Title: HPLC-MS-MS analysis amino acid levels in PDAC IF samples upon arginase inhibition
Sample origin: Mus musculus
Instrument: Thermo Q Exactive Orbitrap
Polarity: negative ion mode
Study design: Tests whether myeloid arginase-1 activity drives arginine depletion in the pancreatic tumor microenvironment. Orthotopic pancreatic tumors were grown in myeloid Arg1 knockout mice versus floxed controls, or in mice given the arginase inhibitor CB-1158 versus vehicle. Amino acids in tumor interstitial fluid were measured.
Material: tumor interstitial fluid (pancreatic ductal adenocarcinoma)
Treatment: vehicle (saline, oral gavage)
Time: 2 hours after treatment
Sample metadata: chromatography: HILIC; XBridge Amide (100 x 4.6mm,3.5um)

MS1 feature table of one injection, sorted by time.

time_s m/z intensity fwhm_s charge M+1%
5 255.9268 3.5e4 40 - -
7 146.9661 7.2e5 11 - -
7 162.9400 7.0e4 11 - -
7 130.9923 4.7e4 11 - -
7 209.9491 3.8e4 4 - -
8 153.8687 3.6e5 20 - -
8 105.0192 5.5e4 6 - -
8 191.8582 4.0e4 11 - -
8 154.8690 3.6e4 29 - -
8 114.9207 1.9e4 14 - -
9 155.8658 2.3e5 17 - -
9 157.8628 3.2e4 18 - -
12 116.9287 7.6e5 14 - -
14 73.0296 4.9e5 17 - -
16 134.8892 2.2e4 23 - -
16 148.9068 1.8e4 46 - -
17 125.9001 5.8e5 32 - -
17 214.8329 2.6e4 9 - -
17 212.8350 2.2e4 14 - -
17 223.7984 2.0e4 29 - -
20 114.9207 2.1e4 8 - -
22 169.8342 4.6e5 90 - -
22 167.8370 3.7e5 73 - -
22 171.8317 2.3e5 73 - -
22 158.8711 9.4e4 63 - -
22 160.8685 7.8e4 58 - -
22 173.8290 5.6e4 55 - -
22 166.8367 1.8e4 9 - -
23 156.9978 7.0e4 18 - -
23 162.8663 3.3e4 66 - -
23 134.8999 1.8e4 23 - -
26 139.8972 2.2e4 11 - -
28 141.0125 4.9e4 23 - -
28 156.9857 3.9e4 15 - -
29 73.0296 5.0e5 11 - -
29 61.0202 3.9e4 8 - -
29 60.0197 2.7e4 6 - -
29 330.9563 2.5e4 161 - -
32 134.8895 2.3e4 153 - -
32 134.9002 1.9e4 9 - -
35 99.0087 2.0e4 51 - -
37 119.0307 2.5e4 73 - -
39 89.0375 2.5e4 83 - -
43 73.0296 4.8e5 24 - -
43 105.0193 6.1e4 54 - -
43 141.0123 5.0e4 9 - -
48 114.9207 2.1e4 38 - -
49 272.8831 4.8e4 166 - -
49 61.0201 4.0e4 14 - -
49 268.9013 3.7e4 170 - -
51 195.9059 5.3e4 175 - -
51 130.0920 1.7e4 81 - -
52 156.9978 6.9e4 26 - -
55 194.9060 3.2e5 176 - -
55 217.0118 2.2e4 43 - -
55 169.8746 1.8e4 17 - -
57 83.0254 3.9e5 40 - -
57 288.9090 1.1e5 164 - -
57 169.8777 6.6e4 34 - -
61 143.0364 4.7e4 26 - -
63 141.0117 5.8e4 37 - -
66 61.9883 8.5e5 21 - -
68 89.0236 9.3e4 12 - -
68 156.9978 6.6e4 21 - -
68 130.0925 1.7e4 78 - -
69 73.0296 4.9e5 15 - -
69 346.8793 2.1e4 133 - -
71 61.0202 4.3e4 21 - -
72 156.9843 3.9e4 38 - -
72 64.9952 1.8e4 131 - -
74 83.0254 4.1e5 18 - -
75 119.0392 2.2e4 60 - -
80 105.0193 6.4e4 34 - -
86 141.0119 5.5e4 32 - -
86 61.0202 4.0e4 15 - -
86 99.0087 2.2e4 78 - -
88 156.9854 3.7e4 11 - -
88 114.9208 2.4e4 28 - -
89 287.9115 3.9e4 166 - -
89 157.0623 2.2e4 86 - -
91 252.9787 8.5e4 163 - -
91 119.0307 2.8e4 35 - -
92 156.9973 7.5e4 17 - -
94 134.0361 1.8e4 141 - -
95 83.0254 4.1e5 15 1 4
95 169.8777 7.3e4 52 - -
95 141.0117 5.5e4 45 - -
95 141.0124 5.0e4 18 - -
95 156.9843 4.6e4 35 - -
97 116.9287 8.2e5 8 - -
101 364.8898 3.0e4 166 - -
101 141.0629 1.8e4 14 - -
103 83.0254 4.0e5 15 - -
109 73.0296 4.9e5 25 - -
109 156.9978 7.1e4 25 - -
111 250.9817 1.9e5 164 - -
112 328.9593 4.4e4 161 - -
114 105.0193 5.4e4 12 - -
115 156.9975 6.8e4 6 - -
115 119.0392 2.4e4 75 - -
120 83.0254 4.0e5 20 - -
120 60.0197 2.9e4 9 - -
121 248.9734 1.2e5 113 - -
121 142.9987 1.8e4 126 - -
123 319.0082 2.7e4 134 - -
126 73.0296 4.9e5 9 - -
129 286.9120 2.3e5 166 - -
129 236.9529 1.2e5 178 - -
129 105.0193 6.2e4 23 - -
129 156.9986 5.9e4 11 - -
129 141.0117 4.7e4 25 - -
129 156.9842 4.3e4 72 - -
129 60.0192 3.7e4 29 - -
129 251.9809 2.0e4 164 - -
134 169.8776 6.5e4 9 - -
134 141.0116 5.9e4 48 - -
135 61.9883 8.6e5 35 - -
135 73.0296 4.5e5 6 - -
138 130.0924 1.9e4 31 - -
141 73.0296 4.6e5 18 - -
143 166.0227 2.4e4 167 - -
144 83.0254 4.2e5 17 - -
149 105.0193 6.0e4 11 - -
150 156.9977 7.6e4 34 - -
152 173.1184 1.9e4 94 - -
154 61.0202 4.1e4 8 - -
154 119.0395 2.7e4 63 - -
155 169.8777 7.2e4 54 - -
157 134.9001 2.1e4 65 - -
158 89.0277 3.0e4 11 - -
158 237.9526 2.0e4 65 - -
158 157.0631 2.0e4 89 - -
161 143.0363 4.2e4 32 - -
161 305.0821 4.1e4 12 - -
161 166.8354 3.0e4 105 - -
163 83.0254 3.8e5 31 - -
163 164.8398 8.0e4 115 - -
163 105.0192 6.3e4 15 - -
164 212.9285 3.1e4 163 - -
166 156.9978 7.4e4 12 - -
167 125.9002 8.7e4 32 - -
169 174.9643 2.4e4 80 - -
169 169.8746 1.8e4 14 - -
171 60.0197 3.1e4 8 - -
172 213.0559 3.7e4 11 - -
172 134.8894 2.6e4 29 - -
172 119.0311 2.5e4 68 - -
174 73.0296 4.8e5 12 - -
174 173.0044 3.5e5 176 - -
174 141.0118 6.7e4 63 - -
174 192.9115 2.0e4 95 - -
174 180.8403 2.0e4 23 - -
180 156.9977 6.3e4 9 - -
180 391.9781 3.2e4 147 - -
181 241.0305 1.4e5 105 - -
181 243.0275 5.7e4 63 - -
181 277.0071 3.9e4 57 - -
181 279.0042 2.7e4 23 - -
181 190.9705 2.2e4 54 - -
181 119.0316 1.7e4 11 - -
183 498.9304 9.1e4 9 - -
183 398.9370 3.4e4 12 - -
184 489.2779 8.7e5 11 1 26
184 144.9648 2.6e5 11 - -
184 232.1707 4.7e4 15 - -
184 283.1098 2.7e4 9 - -
186 459.2944 7.5e5 11 1 30
186 298.9432 2.5e5 12 - -
186 461.2102 5.4e4 14 - -
186 473.3090 4.4e4 12 - -
186 156.9846 4.4e4 28 - -
186 337.3115 3.0e4 11 - -
186 479.3572 2.7e4 8 - -
186 186.0773 2.1e4 109 - -
187 361.2024 1.1e5 12 1 21
187 457.2787 4.6e4 9 - -
187 341.1800 3.3e4 8 - -
187 445.2787 2.7e4 8 - -
187 339.3273 2.4e4 20 - -
189 105.9604 7.6e5 6 - -
189 158.9392 7.2e5 191 - -
189 316.0180 3.8e5 12 - -
189 265.1084 1.6e5 14 1 15
189 395.2630 9.2e4 11 - -
189 347.1869 8.6e4 12 - -
189 409.2788 7.6e4 11 - -
189 423.2947 5.2e4 11 - -
189 403.2318 4.9e4 13 - -
189 349.2422 4.0e4 8 - -
189 451.3259 3.9e4 8 - -
189 261.0576 3.5e4 8 - -
189 437.3100 3.3e4 8 - -
189 435.2943 2.5e4 9 - -
191 265.0750 6.1e5 31 1 12
191 473.2835 3.5e5 22 1 32
191 167.0716 8.1e4 9 - -
191 318.0138 8.0e4 12 - -
191 389.2161 7.7e4 9 - -
191 215.0150 5.5e4 18 - -
191 301.0519 5.4e4 21 - -
191 479.3208 4.5e4 8 - -
191 421.2777 3.8e4 11 - -
191 220.1470 3.3e4 6 - -
191 279.1240 2.7e4 9 - -
191 244.9084 2.5e4 6 - -
192 223.0285 7.0e5 12 - -
192 351.2216 4.4e5 12 1 26
192 314.0781 4.0e5 13 - -
192 241.0567 3.5e5 12 - -
192 315.0752 2.8e5 16 1 15
192 166.0406 2.7e5 15 - -
192 367.2321 2.6e5 19 1 27
192 381.2471 2.5e5 12 1 31
192 225.0622 2.2e5 15 - -
192 149.0096 2.0e5 12 - -
192 91.0222 1.8e5 13 - -
192 365.2373 1.7e5 11 1 22
192 473.4007 1.4e5 7 1 38
192 261.1862 1.2e5 12 - -
192 224.0278 9.1e4 12 - -
192 156.9979 7.7e4 17 - -
192 225.0252 7.3e4 10 - -
192 407.2629 4.1e4 9 - -
192 259.1703 3.6e4 10 - -
192 121.0391 3.2e4 195 - -
192 180.0417 2.5e4 49 - -
193 105.9604 7.1e5 6 - -
193 240.0587 4.5e5 12 1 8
193 295.1752 3.6e5 20 1 13
193 255.8224 2.6e5 9 - -
193 153.8687 2.3e5 15 - -
193 257.8194 2.1e5 10 - -
193 155.8658 1.4e5 14 - -
193 489.3954 1.2e5 7 1 31
193 297.0473 1.1e5 13 - -
193 259.8165 8.3e4 7 - -
193 409.2638 7.4e4 10 - -
193 266.8884 6.4e4 10 - -
193 431.2272 6.1e4 7 - -
193 264.8907 5.4e4 9 - -
193 220.9414 4.2e4 6 - -
193 487.3795 4.2e4 7 - -
195 135.8949 5.8e5 53 1 6
195 148.9527 5.2e5 9 - -
195 98.9490 3.2e5 10 - -
195 382.2355 1.7e5 13 - -
195 259.0995 1.7e5 7 - -
195 335.0599 1.4e5 20 - -
195 105.9894 1.1e5 7 - -
195 162.8426 1.1e5 10 - -
195 439.2731 1.0e5 9 - -
195 100.9460 8.8e4 7 - -
195 332.1742 7.6e4 9 - -
195 234.1580 3.7e4 9 - -
195 310.8387 3.5e4 6 - -
195 365.2159 3.2e4 6 - -
196 195.8111 3.2e5 10 - -
196 132.9003 2.7e5 46 - -
196 443.2468 2.4e5 9 1 31
196 199.8051 2.2e5 10 - -
196 363.1250 1.2e5 6 - -
196 138.8902 4.6e4 27 - -
198 197.8080 4.2e5 10 - -
198 423.1625 1.8e5 9 - -
198 354.2195 8.4e4 12 - -
198 223.0826 7.6e4 10 - -
199 409.1472 1.6e5 7 - -
199 265.3083 6.8e4 9 - -
201 449.3415 6.7e5 10 - -
201 367.2159 3.4e5 17 - -
201 396.3496 3.1e5 15 - -
202 381.2317 8.3e5 16 - -
202 431.3381 7.1e5 15 - -
202 425.2595 5.6e5 13 - -
202 333.2478 4.9e5 10 - -
202 233.1546 4.4e5 15 - -
202 117.9286 3.8e5 7 - -
202 333.1530 3.3e5 13 - -
202 104.4577 3.0e5 10 - -
202 339.9785 2.5e5 13 - -
202 163.8404 2.5e5 17 - -
202 389.1782 2.5e5 11 - -
202 411.2439 2.4e5 13 - -
202 88.6819 1.3e5 10 - -
202 81.2981 1.1e5 8 - -
203 441.2517 8.5e5 10 - -
203 203.0021 7.6e5 11 - -
203 183.0108 6.5e5 8 - -
203 323.1901 6.4e5 17 - -
203 337.1843 5.7e5 8 - -
203 315.1370 5.0e5 7 - -
203 104.5833 4.9e5 15 - -
203 72.8017 4.6e5 11 - -
203 204.9812 3.8e5 13 - -
203 76.3057 3.0e5 10 - -
203 361.1885 2.9e5 7 - -
203 245.0836 2.9e5 11 - -
203 98.3213 2.8e5 18 - -
203 335.1900 2.8e5 6 - -
203 165.8374 2.5e5 17 - -
203 459.3707 2.5e5 8 - -
203 322.2143 2.2e5 19 - -
203 349.0014 1.4e5 10 - -
205 289.1841 7.7e5 15 - -
205 283.1370 7.5e5 10 - -
205 457.2260 5.5e5 14 - -
205 363.3275 5.5e5 11 - -
205 321.1748 5.2e5 8 - -
205 417.6285 5.2e5 18 - -
205 157.1235 3.8e5 18 - -
205 61.0194 3.6e5 7 - -
205 375.1625 3.4e5 18 - -
205 337.3123 3.2e5 11 - -
205 317.2159 3.0e5 12 - -
205 81.9522 2.5e5 10 - -
205 86.4512 2.5e5 7 - -
205 106.9796 2.3e5 11 - -
205 392.9950 2.0e5 10 - -
205 96.9590 2.0e5 17 - -
205 101.2602 1.5e5 14 - -
206 418.2150 5.2e5 11 - -
206 413.2925 4.1e5 11 - -
206 357.2811 3.6e5 11 - -
206 355.2651 3.3e5 8 - -
206 84.1460 3.0e5 11 - -
206 123.9021 2.8e5 17 - -
206 114.9340 1.8e5 15 - -
206 80.9645 1.7e5 6 - -
206 218.9970 1.5e5 13 - -
208 417.6431 8.3e5 18 1 39
208 359.2961 7.3e5 10 1 32
208 252.0735 7.2e5 8 - -
208 211.1341 6.5e5 15 - -
208 303.2003 6.4e5 13 - -
208 69.2977 5.9e5 11 - -
208 393.2996 5.9e5 20 - -
208 60.0155 4.8e5 17 - -
208 307.1587 4.6e5 13 - -
208 461.3485 4.3e5 8 - -
208 261.1346 3.2e5 14 - -
208 97.3246 2.7e5 14 - -
208 447.3343 2.3e5 15 - -
208 215.0022 1.7e5 21 - -
209 417.5459 7.8e5 15 - -
209 456.2036 6.3e5 10 - -
209 263.1684 6.3e5 10 - -
209 275.1686 6.2e5 14 - -
209 361.2606 6.2e5 11 - -
209 413.1977 5.2e5 11 - -
209 277.0150 4.7e5 11 - -
209 295.1375 3.7e5 8 - -
209 379.2625 2.9e5 14 - -
209 297.2802 2.8e5 8 - -
209 414.2877 2.7e5 5 - -
209 305.0205 2.4e5 11 - -
209 245.0128 1.5e5 15 - -
210 381.2421 7.9e5 17 - -
210 375.2750 7.4e5 13 - -
210 437.3044 4.1e5 11 - -
210 391.2635 4.1e5 18 - -
210 403.2712 4.0e5 11 - -
210 216.0562 4.0e5 10 - -
210 469.3124 3.5e5 10 - -
210 109.0293 3.2e5 10 - -
210 351.1179 3.2e5 14 - -
210 319.1950 2.8e5 14 - -
210 241.0569 2.5e5 8 - -
210 365.1337 2.5e5 13 - -
212 491.3598 7.1e5 11 - -
212 253.0176 5.0e5 11 - -
212 303.2150 4.7e5 13 - -
212 173.9910 3.8e5 10 - -
212 365.2673 3.3e5 17 - -
212 326.2704 3.2e5 14 - -
212 70.8178 3.2e5 14 - -
212 240.0593 2.5e5 13 - -
212 333.2801 2.2e5 8 - -
212 132.9003 1.5e5 15 - -
213 379.2265 4.2e5 17 - -
213 379.2526 3.6e5 15 - -
213 335.1434 2.9e5 14 - -
213 93.0342 2.8e5 10 - -
213 249.1530 2.7e5 14 - -
213 295.2644 2.6e5 10 - -
213 283.3911 2.6e5 13 - -
213 386.2379 1.8e5 14 - -
213 340.2132 1.8e5 14 - -
213 293.0161 1.6e5 8 - -
213 230.9971 1.5e5 13 - -
213 324.2549 1.3e5 6 - -
213 70.3139 1.3e5 10 - -
215 267.2332 8.7e5 14 1 24
215 368.2470 5.9e5 20 - -
215 236.0963 5.1e5 11 - -
215 192.0669 2.8e5 13 - -
215 339.2549 2.8e5 13 - -
215 283.3952 2.5e5 11 - -
215 439.2839 2.4e5 7 - -
215 363.2099 2.3e5 14 - -
215 69.8099 2.1e5 11 - -
